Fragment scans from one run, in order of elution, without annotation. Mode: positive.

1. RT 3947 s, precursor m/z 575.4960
121.0165,0.057
134.9918,0.137
137.1514,0.059
147.0254,0.026
149.0350,0.108
151.1683,0.056
161.1935,0.022
163.1485,0.049
165.1598,0.058
177.0662,0.049
219.2381,0.133
223.1575,0.020
237.1224,0.521
238.2116,0.037
247.1479,0.211
251.3032,0.027
263.3006,0.029
265.1922,1.000
266.2745,0.068
293.1972,0.048
303.2551,0.026
313.2441,0.036
321.2246,0.210
323.1406,0.045
339.3009,0.036
501.4969,0.222
502.4120,0.042
519.5668,0.052

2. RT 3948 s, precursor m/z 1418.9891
382.1892,0.367
411.8102,0.172
480.1891,0.634
484.7017,0.243
496.4213,0.237
682.9724,0.292
712.5519,0.233
794.0452,0.426
799.8032,0.964
829.2683,0.220
851.1458,0.195
868.5842,0.196
931.9438,0.368
954.4073,0.182
1001.8898,0.348
1035.5770,0.173
1096.5332,0.205
1229.0762,0.316
1245.1571,0.335
1265.1620,0.849
1284.5109,0.216
1328.4657,1.000
1335.4066,0.329
1336.1150,0.179
1337.7352,0.173
1383.7998,0.261
1393.1744,0.305
1401.4224,0.860

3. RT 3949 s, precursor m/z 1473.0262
575.4590,0.132
576.6257,0.120
599.4969,0.104
601.6638,0.102
602.6279,0.089
743.5565,0.054
851.6136,0.100
853.4697,0.516
854.5076,0.343
869.6266,0.139
870.3890,0.092
871.5697,0.869
872.6028,0.509
873.5410,0.069
874.7028,0.066
875.6228,0.055
879.5270,0.599
880.5692,0.273
881.5269,0.137
882.6510,0.050
897.5525,1.000
898.6406,0.361
899.7140,0.120
900.6906,0.092
1191.7601,0.046
1192.8851,0.079
1454.0529,0.168
1455.0212,0.052

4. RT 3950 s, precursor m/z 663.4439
265.3054,0.010
266.2910,0.013
551.3384,0.182
607.3964,1.000
608.0679,0.042
644.6360,0.054
645.7446,0.045

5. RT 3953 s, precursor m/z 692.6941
180.1692,0.017
183.9894,1.000
185.0997,0.058
276.2104,0.032
309.3542,0.029
347.2335,0.164
348.1528,0.081
403.3339,0.247
404.2663,0.210
424.1604,0.019
451.5415,0.021
459.4470,0.046
460.3538,0.141
461.4750,0.028
465.8866,0.019
551.6571,0.036
577.9544,0.033
582.5242,0.033
617.7725,0.023
629.5134,0.018
630.9120,0.018
634.6374,0.129
635.8760,0.029
656.7413,0.019
657.7035,0.080
663.7389,0.020
674.7332,0.289
675.5719,0.123

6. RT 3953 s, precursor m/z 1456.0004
463.3675,0.277
495.5199,0.256
601.4972,0.506
602.6978,0.975
818.7618,0.471
824.3883,0.994
829.6411,0.520
834.6375,0.362
850.3669,0.430
851.5795,0.917
854.4369,0.580
878.8589,0.669
879.5724,0.364
883.6790,0.270
889.4379,0.385
1014.7407,0.298
1145.3722,0.347
1192.9182,0.390
1243.4696,0.261
1368.3997,0.303
1372.6727,0.393
1409.0569,0.411
1410.0720,0.504
1413.0782,0.528
1415.3401,0.407
1418.4037,0.368
1437.3108,1.000
1438.0533,0.388

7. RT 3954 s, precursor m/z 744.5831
183.9920,1.000
185.2090,0.022
266.2648,0.016
317.2487,0.016
367.2963,0.021
378.4045,0.022
461.3569,0.018
480.5692,0.025
504.4162,0.082
515.5254,0.017
544.3293,0.023
552.2969,0.020
603.6091,0.163
604.5748,0.022
617.5311,0.028
669.9692,0.025
681.0013,0.015
683.3920,0.032
684.5503,0.186
686.8165,0.022
703.4315,0.020
707.6915,0.040
708.7252,0.025
713.6179,0.024
715.6104,0.023
725.9410,0.148
726.7512,0.105
727.8634,0.017

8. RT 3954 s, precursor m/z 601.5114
93.0689,0.256
95.0845,1.000
96.0878,0.184
97.1001,0.300
107.0844,0.230
109.1000,0.647
110.1033,0.129
111.1156,0.129
119.0842,0.087
121.0998,0.421
122.1031,0.096
123.1154,0.374
124.1187,0.089
133.0996,0.156
135.1152,0.381
136.1185,0.098
137.1308,0.155
147.1151,0.093
149.1306,0.237
161.1305,0.107
163.1460,0.142
175.1458,0.097
247.2390,0.084
263.2336,0.166
264.2372,0.089
265.2494,0.185
266.2526,0.115
601.5106,0.185

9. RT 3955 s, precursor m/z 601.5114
135.1236,0.097
145.0434,0.093
161.1375,0.103
162.1943,0.081
163.1799,0.197
175.0935,0.092
178.1812,0.076
189.1726,0.080
191.1546,0.084
192.1646,0.077
195.1346,0.085
245.2079,0.119
246.2820,0.146
247.2819,0.119
248.2885,0.087
252.2682,0.144
263.1855,0.413
264.2661,0.416
265.2152,1.000
266.2732,0.401
304.2747,0.088
319.2911,0.402
320.3093,0.499
321.3182,0.256
322.2562,0.341
510.5145,0.147
528.5972,0.340
546.5621,0.226

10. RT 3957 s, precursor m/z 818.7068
184.0300,1.000
185.0681,0.132
350.3520,0.047
368.0734,0.058
376.3523,0.048
378.4400,0.618
379.3859,0.075
380.3978,0.055
497.3388,0.040
532.6581,0.075
534.3827,0.070
549.5935,0.131
561.6325,0.118
562.5396,0.072
576.5070,0.045
577.5238,0.046
633.5766,0.050
635.5051,0.065
670.8430,0.050
677.5145,0.049
688.6477,0.054
694.7449,0.111
763.6890,0.038
774.3866,0.093
798.6858,0.039
799.8749,0.052
800.9199,0.103
802.2612,0.079

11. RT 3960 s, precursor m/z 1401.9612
363.2305,0.160
549.5895,0.120
574.2454,0.263
578.6449,0.233
590.3208,0.142
701.2811,0.131
708.4592,0.106
881.6132,0.215
914.6724,0.152
920.7365,0.126
931.5797,0.103
959.1940,0.117
974.6271,0.211
1017.2545,0.138
1107.5439,0.118
1117.1772,0.154
1148.0597,0.104
1152.8612,0.103
1154.6908,0.203
1205.2140,0.273
1244.1813,0.322
1282.8151,0.111
1286.8427,0.103
1340.1453,1.000
1353.4187,0.214
1383.8077,0.171
1385.0562,0.264
1389.2484,0.177

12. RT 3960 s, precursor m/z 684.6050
95.0845,0.294
97.1002,0.061
109.1000,0.250
111.1156,0.037
123.1155,0.091
137.1311,0.047
155.1411,0.062
165.1617,0.040
183.1720,0.239
193.1928,0.015
211.2030,0.123
239.2338,0.013
257.2076,0.027
266.2811,0.011
285.2406,0.014
341.0136,0.016
359.0232,0.020
411.3419,0.135
439.3732,0.749
467.4035,1.000
495.4347,0.219
523.4656,0.016

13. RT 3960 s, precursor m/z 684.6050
411.3330,0.103
429.1743,0.021
439.3613,0.690
467.4104,1.000
468.3765,0.013
495.4229,0.262
523.4902,0.026
666.6015,0.012

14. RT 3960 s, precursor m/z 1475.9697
91.0532,0.021
93.0688,0.051
95.0845,0.153
97.1002,0.042
107.0842,0.041
109.0999,0.106
111.1151,0.019
119.0845,0.013
121.0998,0.055
123.1154,0.055
133.0991,0.018
135.1150,0.067
137.1308,0.025
147.1157,0.018
149.1306,0.035
161.1304,0.020
163.1462,0.019
176.9899,0.105
195.0002,0.080
200.9299,0.021
247.2383,0.021
256.9554,0.212
263.2343,0.031
265.2495,0.042
274.9655,1.000
601.5107,0.209
603.5236,0.021
1297.6947,0.028

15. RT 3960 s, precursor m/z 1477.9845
95.0844,0.073
97.0997,0.021
109.1001,0.028
121.1000,0.031
123.1156,0.017
135.1151,0.019
149.1295,0.019
176.9904,0.036
184.0710,0.027
195.0009,0.028
256.9553,0.111
263.2347,0.026
265.2490,0.033
266.2508,0.014
274.9655,1.000
275.9687,0.078
276.9694,0.048
599.4913,0.016
600.4977,0.034
601.5101,0.272
602.5141,0.394
603.5180,0.189
604.5294,0.030
605.5295,0.015
876.4651,0.014
1185.2111,0.014
1268.8767,0.014
1297.5850,0.044

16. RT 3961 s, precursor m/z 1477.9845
599.5513,0.025
600.5645,0.032
601.5835,0.306
602.5861,0.333
603.5640,0.102
604.5907,0.032
857.5341,0.033
858.5339,0.040
859.5690,0.018
873.5795,0.060
874.6630,0.128
875.5898,0.854
876.5496,1.000
877.5441,0.350
878.5402,0.075
879.6506,0.024

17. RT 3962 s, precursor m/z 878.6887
184.0348,1.000
566.5095,0.012
592.6284,0.088
604.5414,0.026
663.4912,0.011
737.7534,0.061
818.7317,0.043
819.7682,0.171
820.6968,0.013
835.7098,0.168
860.8688,0.018

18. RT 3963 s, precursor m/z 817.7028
184.0708,0.219
295.9327,0.027
351.1264,0.034
376.4145,0.053
377.4653,0.059
491.3217,0.045
547.5999,0.040
549.5199,0.064
561.6357,0.094
563.3454,0.082
580.2454,0.061
590.5992,0.045
604.7781,0.024
607.5791,0.031
619.4854,0.026
635.5747,0.039
645.7452,0.119
647.9172,0.023
652.6644,0.038
671.7407,0.067
674.0409,0.081
693.4801,0.083
694.7805,0.053
704.0255,0.034
783.7841,0.034
798.3619,0.030
799.9308,0.163
817.6992,1.000

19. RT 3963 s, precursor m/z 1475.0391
577.6997,0.023
599.4756,0.135
600.7046,0.111
601.6077,0.445
602.5944,0.117
603.7943,0.038
824.2006,0.027
849.5886,0.043
850.4962,0.033
853.5605,0.017
855.6246,0.028
856.4625,0.019
857.5229,0.058
870.3750,0.018
872.3907,0.022
873.4688,0.352
874.4982,0.287
875.5175,1.000
876.6135,0.303
877.5596,0.125
878.5930,0.026
899.5737,0.046
900.5486,0.036
901.7441,0.022
1193.7179,0.017
1211.9952,0.018
1419.0908,0.018
1457.0797,0.017

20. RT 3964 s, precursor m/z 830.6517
104.1058,0.011
124.9984,0.025
184.0710,1.000
185.0746,0.175
186.0753,0.133
187.0792,0.021
691.6417,0.041

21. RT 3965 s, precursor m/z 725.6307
206.0878,0.108
269.2744,0.101
308.3585,0.121
311.3135,0.347
361.2594,0.338
362.2590,0.112
364.3395,0.372
365.3046,0.516
439.5276,0.386
450.5401,0.128
469.4852,0.397
481.0139,0.129
507.6108,0.143
585.6188,0.209
599.5531,0.186
627.6326,0.174
628.6587,0.152
637.1938,0.137
641.4245,0.118
665.7435,0.181
666.6335,1.000
668.1387,0.147
679.5964,0.255
682.6947,0.374
693.2363,0.126
706.8417,0.341
707.6923,0.642
708.6671,0.408

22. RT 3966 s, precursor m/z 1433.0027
656.0316,0.155
795.8472,0.551
855.6523,0.486
857.5565,0.388
871.4268,0.225
909.2200,0.281
923.7582,0.202
952.5508,0.191
992.0189,0.566
1025.2725,0.188
1068.0878,0.263
1084.1962,0.261
1098.7468,0.219
1147.9868,0.373
1160.5083,0.206
1164.2598,0.225
1167.4199,0.427
1176.2374,0.190
1294.2480,0.201
1365.2274,0.190
1371.7668,0.183
1391.0690,0.457
1395.6086,0.155
1397.5446,0.766
1403.3285,0.684
1414.9374,0.172
1416.3403,0.295
1423.4271,1.000

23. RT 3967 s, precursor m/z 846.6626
184.0655,1.000
185.0351,0.278
303.3480,0.091
308.2842,0.127
327.3488,0.059
341.9239,0.074
405.1624,0.072
431.3288,0.048
442.6908,0.062
525.4700,0.143
550.1956,0.146
637.3561,0.122
661.0883,0.075
661.7998,0.176
678.6179,0.071
684.5249,0.233
699.9159,0.037
779.1664,0.046
790.7109,0.220
802.0319,0.090

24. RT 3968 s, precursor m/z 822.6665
184.0618,1.000
258.2550,0.036
264.2168,0.134
292.3582,0.085
346.1436,0.061
376.9253,0.068
404.4075,0.078
498.3490,0.039
554.3971,0.095
559.4941,0.049
566.3371,0.071
570.3658,0.068
640.4829,0.068
642.7406,0.887
652.6699,0.068
660.8885,0.103
689.2882,0.040
724.6199,0.205
751.6215,0.069
763.5873,0.735
764.4929,0.074
774.7612,0.048
780.5696,0.072
785.4282,0.122
786.3741,0.053
803.8666,0.124
804.8280,0.071
805.6957,0.082

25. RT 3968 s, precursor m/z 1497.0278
342.0371,0.102
425.1714,0.142
604.5593,0.278
744.0349,0.099
774.7024,0.117
776.8837,0.087
868.0319,0.094
876.6799,0.089
877.3851,0.093
879.7452,0.347
881.5089,0.257
891.6593,0.183
893.4974,0.110
894.4214,0.119
895.7352,0.152
897.4126,1.000
898.7500,0.108
912.8555,0.087
988.5034,0.114
1058.5924,0.103
1085.9360,0.109
1160.8301,0.091
1215.8428,0.102
1370.3359,0.106
1453.2380,0.243
1465.0846,0.099
1478.6208,0.084
1480.0935,0.111

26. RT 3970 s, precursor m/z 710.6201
95.0845,0.417
97.1001,0.143
109.0999,0.344
111.1156,0.101
121.0997,0.121
123.1154,0.133
127.1102,0.244
135.1152,0.131
137.1308,0.132
149.1305,0.061
151.1463,0.043
155.1410,0.217
163.1460,0.032
165.1617,0.033
183.1719,0.092
211.2028,0.140
219.2081,0.053
237.2181,0.153
247.2392,0.054
265.2491,0.154
411.3418,1.000
437.3569,0.282
439.3729,0.772
465.3878,0.892
467.4052,0.059
493.4189,0.443
521.4491,0.772
549.4805,0.702

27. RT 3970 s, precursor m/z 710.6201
411.3845,1.000
437.4110,0.297
439.4201,0.712
440.4382,0.014
465.4440,0.888
466.4814,0.011
467.4580,0.083
493.4650,0.455
521.4904,0.971
522.3467,0.018
549.5117,0.949
550.2466,0.015
675.6610,0.011
693.6111,0.299

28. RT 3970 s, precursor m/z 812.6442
95.0844,0.035
97.1001,0.025
109.1000,0.023
111.1152,0.011
120.9645,0.019
121.1000,0.021
123.1158,0.013
135.1155,0.024
149.1307,0.012
184.0707,1.000
185.0739,0.016
207.9952,0.138
292.2955,0.012
337.2694,0.083
339.2848,0.399
376.3875,0.039
390.2713,0.015
392.2863,0.018
393.3318,0.028
421.3615,0.079
423.3771,0.095
449.3899,0.020
474.3642,0.061
476.3816,0.012
605.5399,0.029
627.5225,0.019

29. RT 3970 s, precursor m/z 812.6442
184.1287,0.625
207.9735,0.105
341.4139,0.083
392.6606,0.264
439.3835,0.189
446.3275,0.113
448.4691,0.200
458.8802,0.086
474.4706,0.557
476.5479,0.332
482.2574,0.178
499.4678,0.270
500.5021,1.000
512.5472,0.110
548.8157,0.225
556.4496,0.538
567.0631,0.145
571.4889,0.103
583.5842,0.112
597.4727,0.100
629.8080,0.141
632.7277,0.377
643.7030,0.130
648.8748,0.094
650.5514,0.081
750.8005,0.403
753.6561,0.241
794.7054,0.865

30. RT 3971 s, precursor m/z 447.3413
90.8838,0.027
95.0103,0.028
109.1001,0.040
149.0213,1.000
218.0087,0.026
222.0638,0.028
222.1272,0.029
233.9740,0.028
258.8328,0.024
331.2935,0.026
349.3611,0.033
397.4070,0.027
422.1272,0.029

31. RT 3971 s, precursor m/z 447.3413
83.0520,0.419
196.0323,0.324
221.9808,0.251
284.8391,0.182
305.3732,0.464
353.1698,0.223
355.0316,0.354
366.0355,0.546
377.2775,0.493
385.8123,0.382
387.9692,0.265
391.4449,0.375
429.4974,0.889
431.1659,1.000
431.9645,0.541

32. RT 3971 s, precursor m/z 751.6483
93.1256,0.011
95.0842,0.015
104.1058,0.023
105.9731,0.014
124.9974,0.019
130.1583,0.014
133.0662,0.012
184.0708,1.000
185.0744,0.360
186.0751,0.255
187.0787,0.024
266.2845,0.018
271.9643,0.013
341.3625,0.010
342.8242,0.011
356.0505,0.013
361.2733,0.016
362.2747,0.031
387.2841,0.047
388.2879,0.068
586.8541,0.012
609.2605,0.011
653.4840,0.126

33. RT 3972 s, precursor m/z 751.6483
184.0487,1.000
185.0897,0.154
186.0454,0.146
327.0574,0.146
353.1799,0.130
364.3576,0.131
365.2559,0.247
383.2672,0.155
387.3122,0.308
390.1796,0.255
391.3408,0.263
392.3930,0.160
426.2004,0.152
441.5283,0.146
489.3342,0.130
497.7461,0.236
513.5477,0.276
520.3864,0.181
575.5267,0.266
579.0360,0.167
631.6967,0.203
653.6311,0.700
659.7209,0.126
669.3512,0.364
695.4969,0.207
707.6697,0.200
708.6411,0.265
733.4659,0.622

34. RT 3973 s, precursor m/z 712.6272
95.0844,0.095
96.0882,0.056
97.0999,0.051
109.1001,0.074
127.1104,0.109
137.1310,0.048
211.2043,0.048
212.2074,0.054
265.2507,0.046
411.3412,0.222
412.3446,0.568
413.3479,0.424
437.3551,0.099
438.3599,0.346
439.3659,0.358
440.3757,0.376
441.3784,0.445
465.3875,0.147
466.3907,0.436
467.3947,0.539
494.4188,0.101
495.4272,0.130
522.4522,0.156
523.4568,0.295
549.4788,0.100
550.4831,0.479
551.4871,1.000
712.6171,0.279

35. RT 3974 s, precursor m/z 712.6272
266.2903,0.033
294.2729,0.038
389.4682,0.038
411.2910,0.085
412.4416,0.336
413.3668,0.434
425.4509,0.180
426.4240,0.267
437.4211,0.083
438.4394,0.178
439.3571,0.250
440.3708,0.295
441.4171,0.179
465.3788,0.066
466.4266,0.333
467.4115,0.309
494.4598,0.058
521.4285,0.060
522.4421,0.053
523.5842,0.222
549.8234,0.073
550.4716,0.450
551.4548,1.000
552.5626,0.045
654.7174,0.033
693.9098,0.030
694.6765,0.178
695.5963,0.292

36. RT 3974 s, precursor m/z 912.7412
361.3898,0.206
455.4858,0.121
462.2464,0.132
487.3828,0.245
488.3221,0.683
499.4416,0.137
574.2975,1.000
575.4208,0.180
611.4415,0.209
630.4540,0.298
634.6411,0.246
637.2616,0.145
660.3123,0.106
710.5416,0.326
713.6969,0.146
720.3336,0.109
756.8778,0.156
795.6155,0.177
816.4973,0.325
824.6481,0.130
835.2024,0.170
849.8831,0.310
854.6826,0.125
868.0298,0.271
887.6942,0.254
894.9954,0.896
895.7345,0.387
899.6538,0.307

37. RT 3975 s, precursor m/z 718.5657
183.9882,1.000
184.8029,0.014
360.3981,0.023
378.4037,0.036
379.4071,0.023
433.4279,0.017
434.4454,0.045
435.3914,0.017
461.5565,0.033
462.4340,0.021
478.3576,0.048
480.3770,0.029
482.3440,0.011
488.5564,0.020
489.4323,0.016
517.5725,0.014
545.4667,0.015
572.5093,0.021
573.5267,0.063
574.6240,0.031
577.5341,0.115
579.4854,0.016
593.3942,0.012
658.6458,0.016
699.7992,0.037
700.6108,0.051
701.6462,0.030
702.3123,0.014

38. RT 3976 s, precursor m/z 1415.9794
351.3118,0.143
439.3280,0.139
495.0792,0.199
590.6195,0.393
609.7236,0.277
681.9169,0.139
838.5127,0.133
867.7809,0.321
873.6093,0.407
883.6866,0.364
893.8450,0.159
1076.9348,0.225
1134.1171,0.215
1230.7040,0.151
1255.7764,0.227
1269.1287,0.259
1273.4288,0.269
1330.3500,0.171
1355.8529,0.236
1358.5659,0.444
1360.9572,0.212
1371.3878,0.296
1374.9669,0.170
1382.5703,0.513
1383.6465,0.316
1397.1875,0.716
1398.2419,0.675
1399.1953,1.000

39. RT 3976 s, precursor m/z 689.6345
93.0689,0.152
95.0846,0.980
96.0879,0.033
97.1002,0.537
107.0844,0.146
109.1000,0.686
111.0793,0.037
111.1157,0.324
121.0998,0.448
123.1155,0.342
125.1311,0.077
127.1103,0.032
135.1152,0.449
136.1187,0.028
137.1308,0.167
139.1101,0.034
149.1307,0.219
151.1463,0.104
153.1256,0.078
163.1462,0.080
165.1617,0.084
177.1617,0.033
184.0711,0.132
247.2390,0.168
265.2495,0.338
266.2530,0.037
351.3583,0.033
689.6355,1.000

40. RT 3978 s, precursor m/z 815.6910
158.9971,0.024
184.0649,1.000
185.1054,0.028
200.8299,0.025
260.8626,0.028
388.0707,0.073
485.3849,0.042
510.4775,0.053
560.3842,0.037
561.5268,0.062
578.6785,0.046
609.4473,0.021
638.2463,0.037
671.7832,0.036
687.4314,0.023
693.7358,0.051
754.9062,0.039
757.4218,0.091
759.9301,0.075
770.9945,0.030
775.2164,0.012
776.9349,0.020
780.0221,0.024
798.8099,0.243

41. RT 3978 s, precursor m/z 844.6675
184.0670,1.000
205.1662,0.025
378.3559,0.127
380.0257,0.064
478.4432,0.017
481.9805,0.021
493.4027,0.022
495.7822,0.034
502.5727,0.067
504.7699,0.087
520.3307,0.042
524.5430,0.042
542.7533,0.064
570.5701,0.036
578.9742,0.054
589.6002,0.061
606.4545,0.046
610.0140,0.020
615.5480,0.030
633.4644,0.056
639.7854,0.087
680.4198,0.027
698.4589,0.099
746.8473,0.027
747.8108,0.080
788.5321,0.032
810.8911,0.050
826.6302,0.027

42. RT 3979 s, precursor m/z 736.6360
437.4028,1.000
438.2210,0.015
439.4039,0.020
463.4046,0.015
465.4088,0.890
466.0206,0.025
467.4401,0.034
493.5231,0.057
519.5726,0.021
547.4829,0.229
575.5264,0.990
576.2181,0.039
701.5767,0.023
718.9056,0.016
719.6449,0.313

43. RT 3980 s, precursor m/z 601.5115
91.0533,0.055
93.0689,0.169
95.0845,0.659
97.1002,0.207
105.0687,0.049
107.0844,0.149
109.1000,0.430
111.0792,0.044
111.1156,0.110
119.0843,0.063
121.0998,0.315
123.1155,0.276
133.0996,0.110
135.1152,0.288
137.1308,0.123
147.1151,0.079
149.1307,0.174
151.1463,0.070
153.1255,0.057
161.1306,0.087
163.1462,0.115
165.1616,0.043
175.1458,0.075
245.2234,0.047
247.2391,0.096
263.2338,0.171
265.2495,0.226
601.5117,1.000

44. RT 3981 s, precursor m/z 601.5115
135.1452,0.145
161.1596,0.159
163.1415,0.139
165.0848,0.088
173.0948,0.068
175.0692,0.067
177.1304,0.120
245.2359,0.176
247.2706,0.292
249.2821,0.081
251.2019,0.127
259.2869,0.068
263.2400,0.975
264.2153,0.073
265.2334,1.000
266.2808,0.077
283.3211,0.069
291.2654,0.074
301.3421,0.086
303.2995,0.070
319.2253,0.824
320.3416,0.127
321.3095,0.342
425.4407,0.064
509.4899,0.097
527.4979,0.271
545.3935,0.095
583.5180,0.122

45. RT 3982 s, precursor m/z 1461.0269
306.3520,0.220
575.5422,0.337
599.6000,0.296
602.6384,1.000
637.2875,0.376
686.1514,0.278
834.4941,0.277
839.7960,0.552
853.4814,0.306
854.5449,0.469
858.5184,0.281
859.6364,0.713
860.3367,0.730
861.9578,0.260
864.2677,0.245
868.5385,0.301
872.7134,0.398
881.7495,0.597
882.4587,0.343
885.5341,0.435
886.4708,0.471
889.7352,0.246
1271.4742,0.239
1283.0828,0.224
1372.3221,0.437
1398.9438,0.313
1438.8204,0.345
1442.9474,0.539

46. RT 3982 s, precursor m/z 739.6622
269.2357,0.041
379.4099,0.045
426.4989,0.047
427.4426,0.040
437.2847,0.034
438.7745,0.033
439.4734,0.046
440.3802,0.044
453.5202,1.000
454.4601,0.027
466.5549,0.036
467.4379,0.067
468.4365,0.030
506.4970,0.029
537.6484,0.048
538.6710,0.185
539.5582,0.048
577.5052,0.047
578.5211,0.078
593.5166,0.148
615.7594,0.063
644.5402,0.031
696.4758,0.033
720.6617,0.045
721.2872,0.070
721.9587,0.056
722.7725,0.088
739.6676,0.554

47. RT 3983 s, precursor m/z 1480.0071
577.5135,0.036
596.2817,0.035
599.6165,0.057
601.5376,0.255
602.6000,0.293
603.5859,0.278
604.5752,0.237
605.6482,0.054
606.6394,0.042
624.3575,0.039
775.1437,0.032
851.2878,0.046
857.4938,0.027
859.5187,0.069
861.6000,0.035
874.4578,0.055
875.4880,0.518
876.6129,0.882
877.5195,1.000
878.5756,0.758
879.5800,0.391
891.6160,0.108
903.5383,0.039
904.8429,0.031
1214.8215,0.027
1426.2963,0.036
1430.3594,0.026
1462.4235,0.039

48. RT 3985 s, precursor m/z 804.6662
183.9743,1.000
185.0536,0.305
186.0684,0.095
540.5876,0.014
620.6829,0.016
663.6144,0.029
786.8165,0.014
788.3418,0.012

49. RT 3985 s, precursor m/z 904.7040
181.0426,0.079
184.0290,1.000
265.1325,0.074
275.1195,0.051
395.4297,0.067
485.1773,0.056
529.9073,0.070
552.2988,0.074
565.6091,0.154
614.6520,0.059
620.0355,0.054
639.1431,0.083
640.7456,0.097
642.2338,0.140
721.5979,0.165
734.6956,0.116
758.7333,0.079
763.6554,0.065
781.5873,0.053
826.9004,0.101
844.6544,0.272
845.7502,0.618
860.5912,0.187
861.7155,0.244
877.4907,0.084
883.6570,0.056
885.8751,0.054
887.1011,0.254

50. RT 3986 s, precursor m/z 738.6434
425.4493,0.047
426.4840,0.051
437.3608,0.327
438.3199,0.583
439.3234,0.581
440.4302,0.054
441.5078,0.035
465.3911,0.218
466.3831,0.536
467.4243,0.544
492.4745,0.022
493.5011,0.038
494.3433,0.028
495.5020,0.020
521.4449,0.029
537.5239,0.109
538.5414,0.182
548.4659,0.066
549.5060,0.108
575.5703,0.093
576.5439,0.462
577.5430,1.000
614.5676,0.021
679.4415,0.021
680.7028,0.021
719.9169,0.031
720.7350,0.071
721.6974,0.476

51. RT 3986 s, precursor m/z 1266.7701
301.7523,0.175
335.9772,0.113
337.2479,0.114
467.3789,0.130
666.9073,0.140
714.6124,0.687
750.6792,0.129
767.9390,0.195
775.1027,0.259
819.2328,0.201
859.8444,0.125
865.0828,0.301
945.3392,0.137
983.9884,0.106
1012.1428,0.288
1047.7806,0.362
1093.1256,0.354
1122.7733,0.131
1135.9371,0.152
1154.6206,0.339
1158.9797,0.259
1189.0225,0.244
1208.0304,0.148
1212.0084,0.453
1225.0492,0.131
1231.7157,0.170
1241.1753,0.351
1249.0969,1.000

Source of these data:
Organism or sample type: Homo sapiens
Instrument: LTQ Orbitrap Velos
This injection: strain: Calu-3; method: lipidomics LC-MS/MS, positive mode, C18 column, LTQ Orbitrap Velos; time: 24 h; extract: MPLEx chloroform/methanol, organic phase (lipids); treatment: mock infection; material: cultured lung cells, lipid extract
Dataset: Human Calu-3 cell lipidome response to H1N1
